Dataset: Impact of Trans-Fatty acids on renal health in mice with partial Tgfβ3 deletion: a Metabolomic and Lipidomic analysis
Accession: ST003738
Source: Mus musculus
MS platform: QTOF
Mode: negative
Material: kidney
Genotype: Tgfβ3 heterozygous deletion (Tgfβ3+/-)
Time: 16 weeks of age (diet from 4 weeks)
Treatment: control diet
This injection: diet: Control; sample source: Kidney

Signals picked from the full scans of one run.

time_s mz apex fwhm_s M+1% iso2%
2015 146.869 4.3e3 7 - -
2016 125.873 1.0e5 7 - -
2016 480.971 9.5e4 7 10 -
2016 160.842 8.0e4 5 - -
2016 530.968 7.5e4 9 10 -
2016 127.870 6.4e4 7 - -
2016 580.965 5.4e4 10 11 -
2016 325.185 3.9e4 16 19 6
2016 694.957 3.2e4 15 14 -
2016 644.960 3.0e4 10 15 -
2016 195.811 2.9e4 5 - -
2016 594.964 2.4e4 9 13 -
2016 289.906 1.2e4 7 16 74
2016 129.868 1.0e4 7 - -
2016 141.868 1.0e4 6 - -
2016 168.990 8.4e3 19 - -
2016 363.925 7.3e3 6 24 77
2016 200.864 6.8e3 5 - -
2016 215.887 6.2e3 6 - -
2016 123.878 5.6e3 9 - -
2016 217.884 4.6e3 5 - -
2017 630.961 4.0e4 13 13 -
2017 744.953 3.4e4 20 14 -
2017 680.958 3.1e4 15 15 -
2017 780.950 1.4e4 63 20 -
2017 126.881 1.0e4 13 - -
2017 293.180 7.9e3 14 - -
2017 181.926 7.5e3 12 - -
2017 128.878 7.0e3 14 - -
2017 299.935 5.8e3 11 24 46
2017 888.936 4.7e3 17 20 -
2017 225.916 4.3e3 16 - -
2018 794.949 2.6e4 61 16 -
2018 730.954 2.2e4 21 14 -
2018 373.954 1.4e4 10 29 46
2018 339.201 9.1e3 12 22 -
2018 254.937 6.2e3 13 30 44
2018 328.957 5.8e3 11 31 -
2019 91.913 1.0e4 22 - -
2019 838.939 5.6e3 46 25 -
2023 149.004 4.8e3 32 - -
2024 206.973 1.3e4 39 - -
2024 252.997 7.7e3 52 14 -
2025 638.953 1.7e4 13 14 -
2025 588.956 1.6e4 14 15 -
2025 688.950 1.6e4 17 16 -
2025 538.959 1.5e4 13 13 -
2026 488.963 1.7e4 13 11 -
2027 738.946 1.2e4 19 20 -
2027 438.966 1.2e4 14 12 -
2027 162.983 1.0e4 43 - -
2027 166.994 5.7e3 44 - -
2028 226.998 2.3e4 91 - -
2028 206.989 7.7e3 45 - -
2029 136.984 5.1e4 76 - -
2029 180.973 4.8e4 73 - -
2029 788.943 7.9e3 31 20 -
2029 388.969 7.4e3 16 14 -
2029 178.978 6.4e3 51 - -
2031 134.988 7.0e3 46 - -
2031 152.978 5.8e3 117 - -
2031 147.965 5.7e3 119 - -
2032 110.984 2.8e4 121 - -
2032 352.856 5.8e3 60 - -
2034 154.991 1.2e4 127 - -
2034 235.944 8.4e3 148 - -
2035 154.975 2.4e4 129 - -
2035 145.932 7.2e3 116 - -
2035 108.989 6.7e3 104 - -
2036 236.953 7.7e3 33 - -
2038 155.989 8.6e3 26 - -
2041 200.998 7.3e3 116 14 9
2049 211.021 4.9e3 174 - -
2066 229.011 1.1e4 181 - -
2071 303.030 9.8e3 197 - -
2100 128.975 8.8e3 194 - -
2143 102.976 5.8e3 206 - -
2279 137.000 4.6e3 10 - -
2390 213.056 7.2e3 8 - -
2391 121.030 5.8e3 8 - -
